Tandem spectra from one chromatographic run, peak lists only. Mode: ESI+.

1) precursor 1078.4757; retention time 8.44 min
86.0972 (203), 125.0002 (150), 184.0737 (999), 185.0771 (60), 1078.4806 (129)

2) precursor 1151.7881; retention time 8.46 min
86.0971 (307), 91.9276 (84), 91.9339 (115), 125.0004 (197), 184.0739 (999), 259.1691 (98), 1094.4788 (76)

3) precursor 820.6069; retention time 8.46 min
86.0972 (197), 125.0002 (101), 184.0738 (999)

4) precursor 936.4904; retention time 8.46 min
86.0972 (245), 125.0003 (135), 184.0738 (999), 185.0776 (53), 936.4938 (124)

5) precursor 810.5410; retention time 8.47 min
86.0972 (180), 125.0002 (99), 184.0737 (999), 810.5425 (108)

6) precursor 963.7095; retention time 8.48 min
86.0972 (110), 125.0001 (53), 127.1121 (131), 184.0737 (408), 327.2534 (205), 349.2352 (123), 493.3507 (999), 494.3545 (160)

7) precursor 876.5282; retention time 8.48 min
86.0972 (174), 91.9322 (55), 125.0000 (92), 184.0737 (999), 876.5284 (125)

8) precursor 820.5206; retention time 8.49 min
60.0816 (44), 86.0971 (250), 104.1076 (46), 125.0003 (114), 184.0738 (999), 185.0777 (49), 803.5031 (41)

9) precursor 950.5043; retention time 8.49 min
86.0972 (256), 125.0003 (142), 184.0738 (999), 185.0775 (52), 950.5075 (204)

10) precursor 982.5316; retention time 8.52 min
86.0972 (240), 125.0003 (143), 184.0738 (999), 185.0773 (49), 982.5444 (97)

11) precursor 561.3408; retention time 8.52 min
57.0707 (44), 88.1128 (999), 89.1161 (335), 91.9340 (42), 127.1121 (44), 327.2531 (70), 349.2346 (54), 493.3510 (373), 494.3549 (77)

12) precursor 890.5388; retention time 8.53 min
86.0972 (213), 125.0003 (113), 184.0738 (999), 185.0772 (46)

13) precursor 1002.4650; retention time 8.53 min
86.0972 (301), 91.9305 (78), 125.0003 (163), 184.0737 (999), 185.0774 (49)

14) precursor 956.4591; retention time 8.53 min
86.0972 (271), 125.0001 (127), 184.0739 (999), 185.0772 (82), 956.4518 (187)

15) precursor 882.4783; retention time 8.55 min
86.0972 (218), 125.0003 (107), 184.0738 (999), 185.0777 (48), 882.4911 (88)

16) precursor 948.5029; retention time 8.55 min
86.0972 (256), 125.0004 (153), 184.0738 (999), 198.0899 (58), 912.5331 (71), 948.5061 (243)

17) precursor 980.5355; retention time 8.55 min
86.0972 (180), 91.9313 (57), 125.0003 (121), 184.0738 (999), 509.3253 (151), 510.3273 (56), 944.5658 (48), 980.5392 (100)

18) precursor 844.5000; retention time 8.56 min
86.0972 (216), 125.0004 (103), 184.0738 (999), 844.5045 (151)

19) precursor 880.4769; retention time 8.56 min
86.0972 (211), 125.0003 (117), 184.0738 (999), 880.4786 (91)

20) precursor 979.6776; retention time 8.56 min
86.0972 (201), 91.9312 (68), 125.0003 (150), 184.0738 (999), 509.3250 (253), 944.5519 (69)

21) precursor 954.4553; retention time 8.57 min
86.0972 (241), 125.0003 (130), 184.0738 (999), 185.0776 (58), 954.4632 (145)

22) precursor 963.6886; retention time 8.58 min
127.1122 (118), 327.2537 (194), 349.2358 (123), 493.3512 (999), 494.3548 (185)

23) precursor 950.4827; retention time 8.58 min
86.0972 (263), 125.0003 (153), 184.0739 (999), 185.0777 (60), 198.0894 (43)

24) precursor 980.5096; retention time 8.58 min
86.0972 (237), 125.0003 (131), 184.0738 (999), 509.3254 (106), 510.3279 (47), 944.5571 (46)

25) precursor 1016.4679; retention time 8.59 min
71.0737 (42), 86.0972 (280), 91.9333 (46), 125.0003 (168), 184.0738 (999), 185.0771 (44), 198.0892 (93), 203.1074 (40), 259.1695 (200), 260.1741 (41)

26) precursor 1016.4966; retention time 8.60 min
86.0972 (292), 91.9329 (44), 125.0002 (160), 184.0739 (999), 185.0771 (48), 198.0897 (91), 203.1071 (40), 259.1697 (154), 260.1733 (44), 1016.4946 (279)

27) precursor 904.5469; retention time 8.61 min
86.0972 (194), 125.0005 (103), 184.0739 (999), 185.0774 (50)

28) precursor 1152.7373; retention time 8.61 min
163.0393 (449), 184.0735 (93), 188.0838 (55), 203.1071 (194), 219.1020 (605), 219.1749 (157), 259.1697 (999), 260.1739 (114), 967.5137 (46), 1152.7383 (132)

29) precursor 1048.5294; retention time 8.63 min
86.0972 (245), 91.9281 (43), 125.0004 (160), 184.0739 (999), 185.0779 (58), 1048.5283 (206)

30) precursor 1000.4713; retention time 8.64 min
86.0972 (248), 125.0005 (135), 184.0738 (999), 185.0775 (47), 1000.4825 (141)

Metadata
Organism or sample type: Homo sapiens
MS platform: Q-Exactive
Preparation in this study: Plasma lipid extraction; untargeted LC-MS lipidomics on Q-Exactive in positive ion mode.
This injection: method: positive mode LC-MS, Q-Exactive; clinical group: early-stage lung cancer; material: plasma
Title: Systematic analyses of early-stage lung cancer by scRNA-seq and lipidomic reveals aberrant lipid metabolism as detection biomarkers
